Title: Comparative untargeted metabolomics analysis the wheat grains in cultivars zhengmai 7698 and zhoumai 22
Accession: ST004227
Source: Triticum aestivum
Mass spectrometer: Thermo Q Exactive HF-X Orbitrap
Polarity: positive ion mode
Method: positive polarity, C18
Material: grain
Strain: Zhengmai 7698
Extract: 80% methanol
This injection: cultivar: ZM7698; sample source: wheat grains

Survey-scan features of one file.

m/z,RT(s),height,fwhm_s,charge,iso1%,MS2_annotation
304.2157,588,3.3e7,3,-,-,
634.5378,589,1.3e8,6,1,44,
522.3554,589,4.3e8,6,1,29,
156.1384,590,5.9e7,11,-,-,
353.2401,590,3.2e7,5,-,-,
466.3912,590,3.5e7,4,-,-,
282.2790,591,2.0e10,11,1,20,
265.2525,591,1.1e9,11,1,20,C18H33O+
247.2421,591,5.1e8,10,1,22,C18H31+
226.2166,591,1.4e8,11,1,18,
240.2323,591,1.2e8,10,1,18,
149.1326,591,4.9e7,10,1,19,
240.2686,591,4.5e7,9,-,-,
163.1482,591,4.4e7,10,-,-,
191.1796,591,3.4e7,9,1,19,
304.2609,591,1.5e10,14,1,21,
563.5505,591,4.1e9,9,1,41,C36H71N2O2+
585.5327,591,5.9e8,13,1,45,
212.2010,591,1.2e8,11,1,18,
198.1854,591,1.1e8,10,-,-,
184.1698,591,9.5e7,10,1,13,
170.1540,591,8.6e7,10,-,-,
583.0259,591,6.5e7,8,-,-,
121.1014,591,4.3e7,10,-,-,
114.0916,591,3.9e7,10,-,-,
128.1071,591,4.5e7,6,1,10,
177.1640,591,3.6e7,9,-,-,
283.2673,591,2.7e7,8,-,-,
441.8886,592,6.2e7,8,2,58,
142.1227,592,5.1e7,10,-,-,
264.2689,592,3.4e7,9,-,-,C18H34N+
582.5244,592,7.3e7,9,1,39,
135.1169,592,6.0e7,10,-,-,
282.2346,593,2.8e7,6,-,-,
221.6344,593,2.7e7,7,-,-,
282.2552,594,9.7e7,10,1,16,
304.2343,594,8.2e7,8,1,17,
304.2933,594,5.7e7,5,1,19,
507.2694,594,4.0e7,7,-,-,C22H45NaO9P+
282.3182,594,5.1e7,2,-,-,
304.2815,594,1.2e8,13,1,18,
282.2441,594,8.1e7,3,-,-,
304.2220,594,6.8e7,3,1,22,
301.2527,595,4.1e7,11,2,41,
397.2925,595,7.1e7,5,1,24,
128.1071,595,3.8e7,3,1,12,
282.3614,595,3.3e7,5,-,-,
529.2512,595,2.9e7,6,1,27,
304.3531,595,2.9e7,5,-,-,
366.2316,596,1.1e8,14,1,23,
647.5032,596,3.2e7,9,1,45,
372.2486,596,5.0e7,9,1,20,
282.3661,596,3.0e7,5,-,-,
304.1646,597,3.4e7,12,-,-,
282.3181,597,3.7e7,3,1,19,
304.3047,597,3.4e7,3,1,21,
304.2874,598,5.3e7,2,1,18,
304.2990,598,4.2e7,4,-,-,
282.3131,598,4.0e7,2,-,-,
600.4662,600,4.6e7,5,1,44,
351.2206,601,8.4e7,5,1,21,
627.4334,601,6.8e7,5,1,37,
319.1944,601,5.8e7,6,1,19,
325.2111,602,7.9e8,6,1,19,
531.2611,602,2.8e7,5,1,34,
379.2816,603,4.0e8,5,1,24,
509.2791,603,2.7e7,6,1,35,
465.2977,603,2.7e7,5,1,30,
393.1987,603,5.9e7,8,1,23,
461.1862,603,3.9e7,8,1,22,
270.2792,605,1.1e8,5,1,18,C17H36NO+
292.2611,605,1.0e8,5,1,19,
778.5523,608,5.5e7,15,-,-,
149.0122,610,6.0e7,38,-,-,
559.5171,610,3.7e8,16,1,37,
777.5487,610,1.1e8,15,-,-,
330.2765,611,3.9e8,9,1,23,
308.2947,611,9.0e7,8,1,23,
537.5354,611,5.9e7,17,1,36,C34H69N2O2+
323.2555,611,2.1e8,5,1,20,
959.5700,611,5.6e7,8,1,54,
116.9861,613,3.6e7,30,-,-,
599.4281,614,2.0e8,9,1,40,
367.2818,615,1.2e8,5,1,23,
318.2767,616,1.1e8,6,1,21,
296.2948,616,5.0e7,12,-,-,C19H38NO+
467.3133,617,2.8e7,5,1,30,
523.3605,620,5.8e7,6,1,31,
447.3233,620,3.2e7,9,1,33,
301.2113,622,2.3e8,5,1,19,
808.5819,622,2.1e8,6,1,48,
804.5510,622,1.9e8,9,1,51,
806.5653,622,1.2e8,6,1,44,
359.2467,622,5.9e7,6,1,20,
689.4960,622,2.7e7,6,1,44,
615.4952,623,1.8e9,9,1,42,
786.5999,623,2.9e8,18,1,47,PC 36:2; C44H84NO8P [M+H]+
575.5033,623,1.8e8,9,1,39,C37H67O4+
369.1987,623,6.9e7,6,1,19,
327.2206,623,5.9e7,6,1,19,
